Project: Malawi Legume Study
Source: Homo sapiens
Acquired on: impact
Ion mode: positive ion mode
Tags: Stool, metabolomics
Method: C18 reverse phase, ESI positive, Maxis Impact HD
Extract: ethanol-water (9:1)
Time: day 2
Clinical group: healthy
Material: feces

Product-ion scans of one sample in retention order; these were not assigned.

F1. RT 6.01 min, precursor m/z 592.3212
[124.073, 7]
[180.105, 23]
[214.050, 3]
[273.169, 5]
[299.134, 5]
[301.155, 100]
[302.159, 13]
[303.167, 20]
[304.176, 6]
[343.167, 7]
[357.161, 3]
[466.239, 13]
[467.241, 8]
[592.321, 11]

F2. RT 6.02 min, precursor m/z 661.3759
[101.072, 5]
[123.115, 5]
[133.083, 5]
[169.100, 4]
[183.150, 4]
[337.103, 4]
[338.111, 4]
[339.176, 5]
[353.211, 5]
[362.124, 5]
[398.145, 6]
[412.120, 6]
[557.630, 5]
[661.380, 100]

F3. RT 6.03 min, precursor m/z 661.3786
[97.103, 6]
[155.046, 5]
[163.017, 7]
[216.095, 5]
[232.978, 5]
[265.145, 5]
[337.107, 8]
[342.917, 6]
[367.272, 6]
[481.222, 5]
[492.212, 8]
[498.269, 5]
[524.500, 7]
[661.380, 100]

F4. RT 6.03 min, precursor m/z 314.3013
[75.043, 18]
[91.053, 29]
[97.064, 13]
[105.036, 20]
[149.059, 100]
[150.067, 35]
[151.110, 16]
[175.144, 14]
[189.110, 13]
[268.303, 20]
[284.300, 21]
[289.861, 16]
[296.297, 68]
[298.281, 18]

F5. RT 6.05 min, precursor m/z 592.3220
[179.094, 4]
[180.102, 39]
[181.105, 4]
[259.147, 7]
[273.155, 5]
[299.142, 6]
[301.155, 100]
[302.159, 27]
[303.170, 37]
[304.171, 6]
[343.167, 9]
[344.173, 10]
[466.234, 16]
[589.298, 7]

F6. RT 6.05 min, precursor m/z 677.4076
[87.045, 11]
[88.045, 9]
[252.889, 8]
[267.240, 10]
[319.189, 10]
[365.139, 13]
[537.499, 18]
[538.524, 9]
[582.987, 9]
[599.249, 9]
[599.362, 11]
[631.411, 10]
[633.047, 10]
[677.411, 100]

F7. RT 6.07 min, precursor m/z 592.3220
[124.074, 3]
[180.102, 33]
[227.116, 5]
[299.141, 10]
[301.156, 100]
[302.159, 17]
[303.171, 33]
[304.169, 7]
[343.168, 8]
[466.233, 9]
[467.242, 5]
[468.245, 4]
[589.314, 7]
[592.321, 8]

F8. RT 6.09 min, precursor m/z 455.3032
[95.087, 3]
[155.009, 6]
[216.068, 8]
[221.229, 3]
[282.279, 19]
[283.286, 4]
[313.275, 100]
[314.279, 26]
[393.241, 9]
[435.299, 5]
[436.283, 15]
[437.295, 4]
[453.302, 5]
[453.319, 6]

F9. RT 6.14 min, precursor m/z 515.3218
[85.023, 8]
[86.095, 13]
[98.103, 7]
[104.106, 30]
[106.949, 7]
[130.088, 6]
[146.983, 22]
[187.030, 6]
[313.273, 18]
[328.958, 6]
[365.134, 7]
[441.043, 6]
[459.250, 66]
[515.320, 100]

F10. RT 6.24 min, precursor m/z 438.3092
[98.989, 32]
[99.079, 35]
[127.060, 42]
[147.116, 29]
[167.091, 36]
[193.081, 32]
[219.188, 29]
[224.127, 35]
[266.287, 100]
[284.295, 83]
[371.202, 33]
[419.360, 87]
[420.298, 76]
[421.359, 41]

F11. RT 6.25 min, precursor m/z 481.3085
[155.009, 6]
[191.079, 6]
[265.257, 8]
[337.108, 13]
[339.289, 100]
[340.292, 15]
[341.302, 9]
[400.213, 6]
[419.260, 6]
[420.263, 7]
[445.287, 7]
[462.298, 11]
[478.281, 8]
[481.315, 20]

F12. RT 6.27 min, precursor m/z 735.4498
[87.045, 19]
[104.110, 8]
[184.074, 47]
[266.287, 9]
[419.191, 9]
[420.150, 8]
[445.077, 9]
[602.280, 9]
[669.969, 8]
[680.665, 8]
[689.450, 11]
[690.464, 10]
[732.416, 9]
[735.451, 100]

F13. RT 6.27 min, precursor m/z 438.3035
[81.068, 14]
[241.048, 10]
[266.284, 65]
[267.304, 10]
[284.294, 16]
[299.260, 17]
[310.312, 8]
[322.843, 8]
[395.256, 8]
[420.281, 12]
[436.261, 12]
[436.307, 8]
[436.364, 11]
[438.297, 100]

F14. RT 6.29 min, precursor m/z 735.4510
[87.045, 8]
[121.101, 7]
[136.007, 7]
[153.054, 7]
[184.076, 57]
[286.745, 8]
[405.352, 8]
[593.161, 7]
[633.404, 7]
[689.443, 12]
[731.498, 9]
[733.563, 7]
[733.633, 12]
[735.456, 100]

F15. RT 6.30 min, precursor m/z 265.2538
[81.070, 39]
[95.084, 33]
[96.088, 21]
[97.099, 22]
[121.102, 45]
[149.132, 43]
[166.101, 22]
[167.112, 28]
[177.971, 40]
[181.052, 27]
[206.140, 24]
[247.219, 24]
[247.241, 100]
[248.243, 32]

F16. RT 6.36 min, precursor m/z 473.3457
[111.072, 6]
[155.111, 13]
[176.991, 11]
[195.028, 7]
[195.969, 7]
[277.026, 10]
[287.901, 7]
[318.009, 8]
[412.336, 7]
[414.063, 6]
[417.238, 14]
[430.238, 10]
[433.237, 7]
[473.349, 100]

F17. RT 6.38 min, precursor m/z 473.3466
[155.009, 7]
[168.038, 6]
[175.134, 10]
[198.934, 8]
[238.118, 8]
[259.157, 9]
[313.271, 8]
[345.231, 12]
[359.164, 7]
[407.181, 7]
[429.242, 9]
[433.226, 8]
[471.316, 6]
[473.344, 100]

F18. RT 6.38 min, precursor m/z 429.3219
[83.010, 10]
[101.069, 9]
[103.076, 6]
[155.006, 11]
[161.132, 7]
[190.962, 8]
[243.045, 10]
[251.092, 6]
[254.145, 7]
[333.139, 6]
[369.889, 8]
[390.190, 6]
[427.208, 7]
[429.318, 100]

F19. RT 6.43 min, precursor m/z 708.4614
[184.076, 44]
[210.922, 11]
[271.891, 11]
[316.022, 9]
[341.266, 15]
[513.043, 12]
[544.266, 15]
[566.570, 10]
[649.443, 25]
[651.493, 11]
[663.863, 10]
[705.579, 21]
[706.591, 14]
[708.461, 100]

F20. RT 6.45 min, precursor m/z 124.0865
[116.972, 3]
[124.086, 100]

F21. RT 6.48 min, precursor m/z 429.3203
[89.965, 5]
[107.968, 5]
[132.115, 5]
[149.078, 7]
[150.122, 6]
[171.104, 5]
[232.097, 6]
[291.971, 5]
[309.291, 8]
[365.328, 6]
[410.343, 5]
[427.146, 5]
[427.308, 5]
[429.322, 100]

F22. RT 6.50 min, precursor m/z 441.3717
[109.099, 34]
[119.055, 43]
[153.128, 38]
[193.156, 37]
[229.204, 35]
[233.200, 45]
[266.290, 38]
[267.291, 40]
[299.263, 40]
[351.234, 41]
[379.186, 35]
[401.225, 73]
[423.354, 100]
[439.309, 45]

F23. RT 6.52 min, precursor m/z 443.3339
[85.065, 5]
[109.095, 5]
[165.092, 27]
[179.015, 5]
[179.083, 5]
[205.113, 8]
[209.991, 5]
[279.973, 6]
[294.302, 6]
[301.216, 5]
[315.113, 5]
[322.193, 7]
[441.241, 6]
[443.334, 100]

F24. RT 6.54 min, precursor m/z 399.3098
[85.028, 12]
[127.109, 5]
[141.008, 7]
[162.114, 5]
[175.010, 4]
[236.103, 4]
[296.157, 5]
[318.163, 5]
[339.191, 5]
[341.276, 5]
[379.331, 5]
[387.167, 5]
[397.375, 4]
[399.308, 100]

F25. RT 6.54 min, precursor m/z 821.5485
[140.066, 10]
[184.073, 12]
[305.168, 11]
[355.264, 19]
[356.267, 9]
[374.241, 10]
[406.803, 10]
[413.244, 10]
[431.278, 38]
[460.880, 9]
[817.598, 9]
[817.705, 9]
[819.637, 10]
[821.550, 100]

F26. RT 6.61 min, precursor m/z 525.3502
[87.040, 9]
[104.106, 13]
[133.085, 12]
[155.015, 9]
[184.073, 26]
[339.287, 14]
[341.305, 36]
[355.268, 10]
[421.266, 10]
[425.205, 9]
[504.456, 11]
[509.404, 20]
[522.350, 18]
[525.350, 100]

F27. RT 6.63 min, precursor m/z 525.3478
[90.979, 7]
[117.089, 11]
[184.077, 18]
[215.162, 7]
[221.140, 7]
[245.174, 7]
[302.209, 7]
[341.291, 24]
[463.233, 7]
[522.350, 16]
[523.285, 9]
[523.356, 8]
[523.409, 7]
[525.347, 100]

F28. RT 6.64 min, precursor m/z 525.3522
[88.038, 13]
[133.087, 14]
[173.029, 10]
[175.129, 16]
[184.077, 28]
[327.192, 12]
[328.210, 10]
[341.302, 34]
[342.326, 15]
[354.299, 10]
[421.282, 11]
[509.418, 11]
[522.356, 17]
[525.349, 100]

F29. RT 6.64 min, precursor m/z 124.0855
[76.006, 3]
[83.061, 5]
[115.860, 4]
[124.088, 100]

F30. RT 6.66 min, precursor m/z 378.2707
[133.088, 13]
[149.106, 24]
[150.115, 23]
[157.081, 11]
[179.062, 11]
[195.124, 35]
[195.971, 19]
[208.963, 10]
[294.156, 12]
[321.130, 13]
[359.344, 27]
[361.331, 11]
[376.219, 11]
[378.271, 100]

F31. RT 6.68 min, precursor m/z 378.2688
[149.105, 21]
[189.164, 15]
[197.126, 22]
[203.177, 22]
[224.243, 23]
[279.198, 22]
[283.277, 22]
[319.131, 18]
[319.316, 22]
[343.216, 22]
[346.740, 26]
[360.340, 28]
[376.237, 16]
[378.267, 100]

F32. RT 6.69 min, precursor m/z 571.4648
[89.060, 45]
[133.086, 45]
[178.104, 19]
[249.961, 14]
[299.260, 16]
[313.281, 19]
[371.225, 100]
[392.275, 14]
[505.342, 16]
[510.890, 19]
[518.594, 15]
[553.443, 17]
[554.431, 24]
[571.459, 29]

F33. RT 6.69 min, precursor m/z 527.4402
[85.104, 21]
[88.038, 19]
[89.060, 53]
[133.085, 44]
[177.115, 15]
[184.076, 44]
[327.202, 100]
[329.203, 14]
[341.305, 61]
[354.307, 17]
[509.412, 23]
[525.350, 39]
[525.857, 31]
[527.442, 31]

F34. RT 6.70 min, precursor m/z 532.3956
[104.107, 10]
[157.105, 9]
[190.967, 9]
[216.983, 8]
[271.187, 8]
[273.115, 9]
[300.249, 8]
[345.916, 8]
[430.137, 8]
[475.752, 11]
[526.089, 11]
[529.344, 8]
[530.392, 9]
[532.395, 100]

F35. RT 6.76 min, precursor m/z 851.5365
[87.044, 22]
[245.232, 9]
[252.268, 7]
[301.070, 10]
[321.171, 7]
[385.361, 8]
[596.971, 11]
[731.218, 11]
[805.541, 11]
[807.528, 11]
[847.616, 10]
[848.431, 11]
[848.632, 13]
[851.539, 100]

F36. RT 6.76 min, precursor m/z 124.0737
[83.062, 81]
[84.044, 100]

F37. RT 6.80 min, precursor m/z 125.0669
[83.058, 100]
[97.073, 88]
[115.962, 76]

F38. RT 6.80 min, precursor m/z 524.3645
[89.058, 5]
[124.999, 7]
[173.031, 7]
[184.074, 100]
[241.187, 5]
[303.924, 5]
[327.204, 7]
[341.308, 22]
[377.175, 5]
[442.053, 5]
[459.181, 6]
[482.028, 5]
[509.404, 13]
[522.350, 5]

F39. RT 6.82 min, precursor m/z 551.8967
[76.074, 35]
[117.091, 100]
[198.979, 38]
[215.106, 34]
[244.145, 38]
[263.086, 55]
[291.206, 41]
[340.169, 38]
[389.253, 46]
[429.292, 43]
[474.230, 36]
[513.278, 41]
[550.287, 35]
[551.895, 38]

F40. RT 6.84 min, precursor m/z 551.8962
[85.084, 94]
[163.005, 88]
[164.929, 71]
[184.074, 82]
[231.080, 100]
[242.981, 76]
[243.305, 74]
[255.225, 74]
[276.036, 94]
[351.129, 74]
[356.198, 74]
[405.340, 82]
[487.178, 74]
[544.888, 100]

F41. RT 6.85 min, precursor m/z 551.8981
[102.072, 20]
[117.090, 100]
[157.104, 30]
[175.134, 96]
[186.125, 33]
[213.018, 20]
[244.167, 25]
[311.149, 21]
[331.746, 22]
[421.040, 23]
[478.263, 22]
[544.373, 22]
[549.288, 23]
[550.126, 34]

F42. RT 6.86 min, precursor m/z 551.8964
[102.129, 31]
[117.088, 100]
[123.121, 27]
[180.833, 44]
[215.145, 27]
[233.176, 44]
[243.007, 28]
[243.288, 27]
[273.194, 53]
[285.067, 31]
[331.729, 26]
[429.272, 39]
[444.978, 27]
[531.344, 26]

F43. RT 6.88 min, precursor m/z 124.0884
[83.055, 2]
[83.997, 1]
[124.087, 100]

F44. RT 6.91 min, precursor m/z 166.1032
[83.063, 9]
[84.051, 8]
[107.061, 16]
[124.086, 100]
[125.090, 8]

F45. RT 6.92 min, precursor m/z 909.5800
[182.077, 7]
[182.972, 7]
[191.130, 6]
[340.886, 6]
[365.147, 7]
[437.929, 6]
[507.721, 7]
[560.972, 7]
[565.150, 6]
[817.574, 7]
[863.551, 8]
[905.615, 11]
[906.654, 7]
[909.576, 100]

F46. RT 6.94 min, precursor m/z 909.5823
[87.039, 10]
[226.115, 9]
[293.201, 5]
[307.912, 5]
[318.069, 7]
[324.128, 6]
[431.830, 6]
[520.267, 5]
[524.338, 6]
[794.584, 6]
[864.590, 8]
[905.647, 8]
[906.635, 6]
[909.579, 100]

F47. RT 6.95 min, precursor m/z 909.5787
[183.956, 5]
[266.324, 7]
[311.189, 4]
[317.061, 9]
[353.262, 4]
[447.224, 4]
[451.328, 4]
[781.067, 7]
[807.046, 6]
[863.570, 10]
[865.556, 5]
[905.564, 7]
[905.626, 5]
[909.578, 100]

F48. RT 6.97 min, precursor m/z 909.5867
[140.067, 12]
[218.932, 6]
[283.168, 6]
[367.184, 6]
[451.226, 5]
[463.472, 7]
[726.235, 6]
[750.221, 6]
[805.620, 7]
[863.341, 7]
[863.568, 15]
[864.610, 9]
[906.611, 8]
[909.574, 100]

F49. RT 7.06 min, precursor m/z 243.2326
[85.101, 82]
[87.080, 38]
[89.060, 100]
[97.102, 57]
[111.119, 37]
[117.095, 69]
[121.059, 38]
[121.081, 29]
[121.103, 32]
[140.116, 34]
[202.062, 54]
[205.199, 46]
[226.854, 62]
[240.946, 31]

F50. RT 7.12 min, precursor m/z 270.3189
[82.945, 4]
[122.057, 4]
[134.999, 3]
[140.069, 3]
[176.164, 4]
[225.091, 3]
[226.107, 3]
[228.239, 3]
[247.122, 3]
[270.316, 100]

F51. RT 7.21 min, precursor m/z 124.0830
[83.057, 2]
[115.967, 1]
[124.086, 100]

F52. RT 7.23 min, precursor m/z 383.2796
[84.081, 9]
[85.098, 9]
[87.043, 9]
[119.081, 8]
[159.126, 7]
[207.056, 9]
[225.123, 8]
[242.115, 7]
[295.117, 8]
[321.315, 8]
[323.111, 9]
[323.160, 10]
[326.211, 8]
[383.279, 100]

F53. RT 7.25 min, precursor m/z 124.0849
[83.061, 2]
[107.056, 1]
[124.087, 100]

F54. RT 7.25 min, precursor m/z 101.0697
[88.025, 9]
[101.070, 100]

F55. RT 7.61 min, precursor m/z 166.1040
[83.060, 5]
[107.061, 4]
[123.095, 6]
[124.087, 100]
[125.068, 6]
[125.092, 4]
[126.103, 5]
[143.998, 5]
[148.095, 7]
[149.069, 3]
[149.114, 4]

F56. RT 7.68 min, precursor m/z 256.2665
[85.028, 4]
[88.079, 7]
[116.109, 4]
[128.020, 7]
[137.136, 7]
[151.100, 4]
[155.106, 7]
[181.005, 4]
[183.983, 4]
[184.090, 4]
[235.730, 5]
[235.926, 4]
[240.279, 6]
[256.267, 100]

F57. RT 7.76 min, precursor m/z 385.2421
[80.948, 35]
[85.102, 32]
[120.986, 32]
[175.037, 31]
[181.163, 37]
[222.858, 32]
[234.031, 31]
[242.853, 51]
[251.102, 34]
[302.843, 41]
[326.308, 34]
[383.240, 37]
[383.273, 100]
[383.308, 92]

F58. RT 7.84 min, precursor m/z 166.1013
[83.056, 6]
[84.044, 12]
[107.060, 5]
[120.081, 5]
[124.089, 99]
[125.081, 9]
[126.964, 5]
[148.059, 7]
[148.086, 16]
[149.090, 6]
[149.117, 4]
[166.098, 100]

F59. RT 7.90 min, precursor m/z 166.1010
[81.042, 7]
[84.044, 4]
[109.067, 6]
[120.079, 4]
[124.089, 100]
[125.068, 15]
[126.079, 4]
[148.085, 4]
[149.087, 4]
[150.066, 4]
[151.016, 4]
[166.099, 88]

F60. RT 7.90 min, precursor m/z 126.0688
[84.064, 8]
[85.039, 12]
[86.062, 8]
[102.971, 9]
[107.058, 9]
[108.081, 9]
[116.971, 10]
[124.089, 9]
[126.067, 100]

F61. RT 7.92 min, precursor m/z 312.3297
[105.031, 3]
[107.969, 2]
[109.097, 2]
[149.062, 10]
[169.084, 2]
[184.888, 2]
[185.891, 2]
[193.085, 2]
[226.079, 3]
[242.850, 2]
[253.108, 3]
[270.277, 6]
[271.239, 2]
[312.331, 100]

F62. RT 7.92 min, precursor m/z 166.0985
[81.045, 5]
[84.041, 5]
[109.099, 2]
[124.087, 100]
[125.071, 4]
[125.088, 4]
[138.978, 4]
[147.095, 4]
[148.083, 3]
[166.098, 81]

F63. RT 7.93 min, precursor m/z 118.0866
[116.972, 12]
[118.086, 100]
[118.123, 10]

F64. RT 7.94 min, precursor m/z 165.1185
[80.947, 4]
[81.047, 9]
[82.057, 4]
[110.071, 5]
[122.098, 3]
[123.092, 7]
[123.143, 6]
[124.088, 100]
[125.074, 6]
[147.096, 4]
[148.089, 30]

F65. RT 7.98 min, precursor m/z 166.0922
[81.037, 7]
[84.043, 9]
[107.054, 5]
[108.058, 8]
[124.087, 100]
[125.074, 8]
[125.083, 12]
[142.947, 4]
[148.087, 10]
[149.071, 5]

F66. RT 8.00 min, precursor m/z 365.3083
[133.107, 8]
[162.111, 9]
[219.056, 9]
[226.938, 9]
[228.041, 9]
[254.150, 10]
[306.172, 11]
[309.239, 9]
[324.712, 11]
[336.160, 10]
[363.229, 11]
[363.262, 9]
[363.281, 12]
[365.305, 100]

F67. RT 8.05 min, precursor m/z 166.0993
[81.043, 3]
[83.045, 5]
[107.058, 5]
[111.069, 5]
[124.088, 97]
[125.073, 7]
[125.987, 3]
[126.075, 8]
[148.068, 3]
[148.089, 12]
[149.071, 4]
[150.066, 10]
[152.008, 3]
[166.100, 100]

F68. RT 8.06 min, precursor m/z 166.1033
[81.047, 3]
[84.043, 5]
[93.909, 7]
[123.091, 3]
[124.088, 100]
[125.083, 9]
[148.086, 16]

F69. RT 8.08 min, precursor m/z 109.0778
[93.057, 8]
[97.012, 10]
[97.995, 6]
[98.953, 6]
[109.078, 100]

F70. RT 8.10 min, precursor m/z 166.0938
[81.046, 5]
[83.061, 4]
[84.045, 5]
[109.075, 4]
[124.087, 100]
[125.056, 5]
[125.075, 10]
[148.091, 6]

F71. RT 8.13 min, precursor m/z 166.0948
[81.045, 4]
[84.044, 5]
[109.041, 4]
[122.082, 3]
[124.088, 100]
[125.073, 22]
[125.090, 6]
[148.088, 9]
[150.863, 3]
[150.892, 4]
[151.014, 5]

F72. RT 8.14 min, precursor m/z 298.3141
[121.103, 5]
[162.897, 4]
[183.066, 6]
[184.890, 21]
[196.108, 6]
[200.085, 4]
[203.898, 5]
[219.211, 5]
[238.022, 4]
[251.911, 5]
[252.878, 10]
[298.314, 100]

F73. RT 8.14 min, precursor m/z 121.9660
[95.952, 28]
[121.967, 100]

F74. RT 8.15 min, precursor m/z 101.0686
[83.085, 5]
[101.071, 100]

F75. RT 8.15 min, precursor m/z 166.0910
[81.044, 3]
[82.026, 3]
[84.045, 3]
[107.059, 2]
[122.084, 3]
[123.070, 3]
[124.089, 100]
[125.072, 5]
[125.090, 7]
[137.096, 4]
[148.088, 10]
[149.080, 3]

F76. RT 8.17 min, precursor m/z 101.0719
[83.082, 12]
[101.072, 100]

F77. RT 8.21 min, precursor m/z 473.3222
[117.127, 12]
[147.017, 13]
[200.955, 10]
[249.074, 64]
[250.076, 14]
[305.134, 78]
[361.198, 100]
[362.200, 21]
[409.344, 11]
[417.259, 75]
[418.260, 19]
[471.334, 49]
[471.381, 14]
[473.325, 79]

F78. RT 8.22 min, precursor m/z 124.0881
[83.061, 3]
[124.088, 100]

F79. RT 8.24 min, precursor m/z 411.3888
[81.071, 11]
[109.102, 100]
[111.118, 8]
[127.115, 22]
[147.040, 6]
[168.041, 6]
[234.156, 7]
[242.132, 8]
[267.131, 8]
[279.165, 6]
[295.898, 6]
[345.093, 8]
[375.217, 11]
[393.388, 12]

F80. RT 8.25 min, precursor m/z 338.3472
[81.070, 7]
[83.085, 5]
[97.099, 5]
[111.085, 4]
[114.090, 4]
[125.095, 3]
[128.108, 4]
[137.140, 4]
[170.150, 3]
[184.171, 6]
[303.307, 3]
[321.318, 16]
[322.325, 7]
[338.347, 100]

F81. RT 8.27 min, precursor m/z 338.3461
[81.071, 5]
[83.084, 4]
[95.087, 5]
[97.100, 5]
[109.101, 5]
[111.117, 5]
[114.090, 5]
[123.121, 4]
[125.096, 5]
[128.110, 5]
[303.307, 7]
[321.318, 19]
[322.320, 6]
[338.346, 100]

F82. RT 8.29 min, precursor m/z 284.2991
[95.085, 7]
[115.965, 6]
[135.009, 12]
[163.151, 7]
[164.931, 6]
[174.108, 6]
[177.163, 7]
[197.114, 9]
[220.997, 6]
[228.898, 6]
[241.085, 5]
[266.236, 6]
[279.910, 8]
[284.298, 100]

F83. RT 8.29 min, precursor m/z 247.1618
[80.947, 6]
[83.061, 9]
[84.045, 6]
[123.848, 8]
[124.068, 6]
[124.089, 100]
[125.089, 16]
[148.091, 9]
[165.111, 9]
[204.116, 9]
[205.051, 7]
[206.116, 8]
[219.166, 6]
[231.077, 7]

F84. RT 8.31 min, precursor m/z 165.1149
[81.041, 4]
[83.061, 4]
[84.053, 5]
[97.074, 5]
[107.060, 6]
[119.977, 4]
[123.089, 8]
[124.062, 8]
[124.090, 100]
[125.063, 8]
[125.080, 6]
[148.091, 10]
[149.091, 4]
[165.116, 64]

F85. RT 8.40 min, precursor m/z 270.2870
[85.103, 28]
[113.062, 28]
[133.097, 15]
[136.090, 17]
[148.085, 19]
[184.891, 22]
[212.129, 33]
[213.116, 50]
[230.142, 100]
[231.146, 22]
[233.113, 17]
[240.238, 27]
[262.996, 17]

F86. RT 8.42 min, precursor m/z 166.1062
[83.064, 5]
[107.058, 4]
[109.078, 2]
[124.041, 3]
[124.088, 100]
[125.071, 7]
[125.082, 7]
[126.056, 3]
[138.110, 2]
[148.091, 9]
[149.073, 2]
[150.008, 3]
[150.071, 2]
[162.002, 2]

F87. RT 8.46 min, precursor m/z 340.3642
[85.065, 5]
[111.119, 4]
[141.824, 5]
[174.020, 7]
[177.156, 4]
[184.891, 5]
[212.235, 4]
[219.111, 5]
[240.248, 5]
[335.665, 5]
[338.055, 7]
[338.111, 22]
[338.344, 11]
[340.362, 100]

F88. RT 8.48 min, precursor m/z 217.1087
[80.948, 6]
[82.936, 5]
[90.977, 12]
[149.134, 6]
[157.030, 4]
[173.019, 4]
[175.069, 6]
[177.093, 10]
[193.009, 4]
[199.108, 9]
[217.106, 100]

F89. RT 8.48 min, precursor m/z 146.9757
[104.045, 34]
[119.058, 6]
[121.972, 5]
[122.925, 4]
[122.968, 11]
[123.964, 100]
[130.023, 13]

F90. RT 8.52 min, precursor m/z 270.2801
[113.061, 5]
[143.965, 5]
[147.092, 4]
[148.086, 5]
[172.091, 6]
[184.891, 8]
[199.140, 7]
[211.046, 4]
[225.102, 6]
[230.144, 13]
[231.126, 9]
[254.109, 4]
[254.147, 4]
[270.282, 100]

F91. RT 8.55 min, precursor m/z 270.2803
[111.079, 5]
[136.060, 6]
[148.089, 9]
[156.077, 8]
[189.086, 8]
[200.129, 7]
[221.279, 8]
[228.099, 5]
[230.107, 7]
[230.136, 18]
[231.132, 8]
[253.142, 6]
[254.204, 7]
[270.281, 100]
